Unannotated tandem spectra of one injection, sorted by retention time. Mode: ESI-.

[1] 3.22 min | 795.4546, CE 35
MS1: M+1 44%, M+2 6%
100.933:61%; 115.920:41%; 138.996:11%; 146.915:11%; 147.117:11%; 158.975:100%; 257.927:12%; 287.841:12%; 342.823:14%; 352.214:13%; 410.417:13%; 447.481:13%; 505.365:16%; 654.864:14%

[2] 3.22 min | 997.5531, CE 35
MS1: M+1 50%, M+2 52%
365.159:4%; 396.654:3%; 403.063:3%; 425.179:5%; 529.488:3%; 554.237:4%; 629.406:4%; 697.333:4%; 794.483:5%; 832.514:3%; 855.538:3%; 937.459:3%; 961.576:100%; 997.551:10%

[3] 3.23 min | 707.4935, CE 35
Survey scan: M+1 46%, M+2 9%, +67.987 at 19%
116.072:7%; 126.056:2%; 168.114:5%; 171.150:2%; 186.125:4%; 349.287:4%; 397.246:6%; 418.342:2%; 432.361:27%; 450.371:26%; 480.382:10%; 587.493:2%; 661.429:2%; 661.493:100%

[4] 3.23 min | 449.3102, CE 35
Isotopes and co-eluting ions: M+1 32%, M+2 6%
134.083:6%; 139.075:13%; 140.062:6%; 269.332:5%; 290.162:5%; 355.320:11%; 407.351:100%; 433.079:6%

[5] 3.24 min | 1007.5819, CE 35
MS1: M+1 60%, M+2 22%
104.889:2%; 107.064:2%; 107.067:2%; 136.823:2%; 150.184:2%; 163.154:2%; 216.881:3%; 236.102:2%; 333.720:3%; 365.157:3%; 792.600:3%; 886.025:3%; 962.576:4%; 963.582:100%

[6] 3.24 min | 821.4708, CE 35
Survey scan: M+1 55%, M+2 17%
100.933:61%; 115.920:44%; 158.975:100%; 288.856:8%; 298.072:9%; 338.656:10%; 358.306:10%; 358.418:9%; 362.422:9%; 424.112:10%; 452.091:9%; 661.799:8%; 770.304:9%

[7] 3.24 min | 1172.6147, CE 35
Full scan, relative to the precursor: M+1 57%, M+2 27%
128.965:50%; 183.100:64%; 198.011:70%; 239.226:65%; 435.806:89%; 533.377:100%; 592.036:79%

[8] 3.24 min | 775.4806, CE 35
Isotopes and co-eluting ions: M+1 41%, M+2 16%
88.029:7%; 104.910:9%; 112.985:100%; 127.915:8%; 182.839:13%; 233.857:12%

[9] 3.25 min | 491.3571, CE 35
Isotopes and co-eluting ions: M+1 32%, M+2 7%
89.024:95%; 100.933:100%; 121.912:53%; 170.152:53%; 196.130:56%; 206.224:62%; 309.316:71%; 355.319:88%

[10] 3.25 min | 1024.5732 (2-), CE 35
173.407:100%; 199.136:6%; 280.930:8%; 520.586:9%; 555.890:8%; 868.509:14%; 944.592:15%; 961.579:10%; 979.054:11%; 979.545:9%; 988.607:62%; 1024.574:30%; 1234.456:8%; 1317.224:10%

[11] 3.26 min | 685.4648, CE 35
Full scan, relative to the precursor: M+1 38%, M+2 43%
112.985:4%; 130.086:5%; 168.113:7%; 186.123:7%; 254.247:6%; 298.248:3%; 323.268:4%; 406.341:30%; 411.259:7%; 424.351:36%; 454.363:11%; 617.462:3%; 649.487:100%; 685.464:65%

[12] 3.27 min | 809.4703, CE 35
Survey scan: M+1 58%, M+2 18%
100.933:74%; 115.920:47%; 145.935:3%; 147.068:3%; 158.974:100%; 182.935:4%; 268.128:4%; 339.310:4%; 477.750:4%; 673.020:4%; 763.843:5%

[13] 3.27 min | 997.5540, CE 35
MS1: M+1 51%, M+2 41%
130.061:7%; 171.197:7%; 230.938:7%; 497.109:8%; 523.496:7%; 529.232:7%; 653.587:8%; 745.441:8%; 794.484:12%; 797.071:8%; 853.608:8%; 921.975:8%; 961.575:100%; 997.546:10%

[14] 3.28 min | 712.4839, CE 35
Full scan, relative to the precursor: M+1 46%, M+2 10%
92.084:17%; 358.183:19%; 395.814:20%; 463.037:22%; 551.464:21%; 576.430:23%; 638.789:16%; 649.492:46%; 676.510:43%; 703.668:21%; 712.490:100%

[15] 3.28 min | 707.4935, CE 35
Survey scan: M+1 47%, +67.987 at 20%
116.072:7%; 168.115:6%; 171.151:3%; 186.125:5%; 215.140:2%; 280.264:2%; 284.235:3%; 349.286:2%; 397.246:5%; 432.360:27%; 450.371:25%; 480.382:12%; 661.428:3%; 661.493:100%

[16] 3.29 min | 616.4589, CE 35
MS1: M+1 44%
328.388:2%; 333.209:2%; 350.235:25%; 352.364:2%; 375.237:4%; 392.245:5%; 397.030:2%; 448.067:2%; 462.283:6%; 480.295:38%; 551.695:2%; 554.313:2%; 570.345:21%; 616.459:100%

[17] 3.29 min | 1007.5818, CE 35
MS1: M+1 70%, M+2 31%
103.915:5%; 160.011:7%; 161.074:7%; 164.197:9%; 199.079:8%; 204.003:8%; 261.140:9%; 390.100:11%; 579.709:10%; 878.370:9%; 963.581:100%; 984.276:11%

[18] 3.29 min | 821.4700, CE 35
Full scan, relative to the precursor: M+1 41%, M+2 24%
88.034:5%; 99.925:6%; 100.933:76%; 115.920:41%; 123.083:7%; 134.016:7%; 158.974:100%; 175.040:9%; 342.103:10%; 410.803:9%; 529.813:10%; 549.244:9%; 633.164:10%; 659.012:9%

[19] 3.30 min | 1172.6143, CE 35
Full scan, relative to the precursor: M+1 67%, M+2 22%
109.056:45%; 145.005:50%; 148.186:58%; 160.924:53%; 230.227:62%; 305.180:76%; 458.464:77%; 503.384:79%; 572.858:82%; 630.956:88%; 713.913:66%; 1038.109:100%

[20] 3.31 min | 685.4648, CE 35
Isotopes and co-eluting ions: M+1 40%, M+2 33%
116.071:3%; 130.086:9%; 168.113:7%; 185.164:3%; 186.123:6%; 229.154:3%; 298.248:4%; 323.268:5%; 406.341:41%; 411.259:8%; 424.352:44%; 454.363:12%; 649.487:100%; 685.464:57%

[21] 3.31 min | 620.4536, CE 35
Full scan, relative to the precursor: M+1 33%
241.163:1%; 262.233:1%; 275.040:1%; 333.209:3%; 350.235:17%; 361.439:1%; 415.171:2%; 415.692:1%; 469.118:1%; 526.894:1%; 620.454:100%

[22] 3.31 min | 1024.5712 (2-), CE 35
170.592:5%; 172.569:5%; 173.405:100%; 291.514:6%; 301.989:5%; 464.208:5%; 656.230:6%; 693.331:8%; 753.618:6%; 838.994:8%; 869.010:6%; 988.602:42%; 1024.577:15%; 1420.380:6%

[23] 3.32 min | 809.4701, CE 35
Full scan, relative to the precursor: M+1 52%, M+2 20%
99.049:1%; 99.925:2%; 100.933:63%; 115.920:54%; 116.928:2%; 121.959:1%; 147.865:2%; 158.975:100%; 404.734:2%; 478.418:2%; 600.002:2%; 642.991:3%; 653.964:2%

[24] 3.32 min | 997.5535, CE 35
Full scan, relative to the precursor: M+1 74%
147.277:19%; 147.297:35%; 147.306:48%; 147.316:75%; 147.324:41%; 147.333:29%; 148.545:19%; 173.401:75%; 173.410:90%; 219.623:23%; 226.104:22%; 255.050:22%; 389.595:31%; 961.574:100%

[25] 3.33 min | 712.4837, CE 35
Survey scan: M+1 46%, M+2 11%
91.929:6%; 168.114:7%; 206.164:6%; 432.358:10%; 433.363:15%; 450.371:12%; 451.374:20%; 454.366:8%; 545.384:6%; 649.493:20%; 676.512:100%; 676.563:9%; 702.868:6%; 712.489:82%

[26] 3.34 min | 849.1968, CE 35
94.020:50%; 149.003:75%; 156.113:71%; 165.040:87%; 166.030:94%; 182.184:86%; 213.244:83%; 215.164:82%; 262.808:88%; 340.651:98%; 384.666:100%; 487.913:91%

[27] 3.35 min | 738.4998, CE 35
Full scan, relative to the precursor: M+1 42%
99.100:11%; 100.120:13%; 107.851:12%; 109.054:12%; 143.143:15%; 224.100:17%; 235.145:18%; 236.229:19%; 275.801:21%; 309.845:19%; 347.402:21%; 355.208:21%; 675.500:44%; 738.497:100%

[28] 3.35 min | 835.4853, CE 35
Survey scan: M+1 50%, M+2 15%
100.933:100%; 101.933:24%; 115.920:56%; 130.175:10%; 130.891:11%; 139.967:10%; 158.974:96%; 159.975:17%; 227.860:12%; 266.895:14%; 267.165:14%; 400.878:14%; 700.561:18%; 712.107:16%

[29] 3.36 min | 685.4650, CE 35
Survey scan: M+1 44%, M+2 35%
130.086:11%; 168.113:8%; 185.165:3%; 186.123:6%; 254.247:4%; 298.248:5%; 323.268:3%; 406.341:38%; 411.259:8%; 424.352:38%; 454.363:12%; 507.317:3%; 649.487:100%; 685.464:60%

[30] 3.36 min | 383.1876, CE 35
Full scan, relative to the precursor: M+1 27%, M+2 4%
77.021:1%; 84.938:4%; 99.925:9%; 100.933:7%; 115.920:3%; 116.928:35%; 150.882:1%; 253.252:1%; 321.187:1%; 339.197:3%; 353.177:1%; 371.188:1%; 383.188:100%

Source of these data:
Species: Homo sapiens
Instrument: Obitrap ID-X Tribrid
Material: tibial bone
Decomposition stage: Skeletonised
Method: HILIC, negative ESI, metabolomics
Clinical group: deceased body donor
Time: 219 days post-mortem
Title: The “ForensOMICS” approach to forensic post-mortem interval estimation: combining metabolomics, lipidomics and proteomics for the analysis human skeletal remains
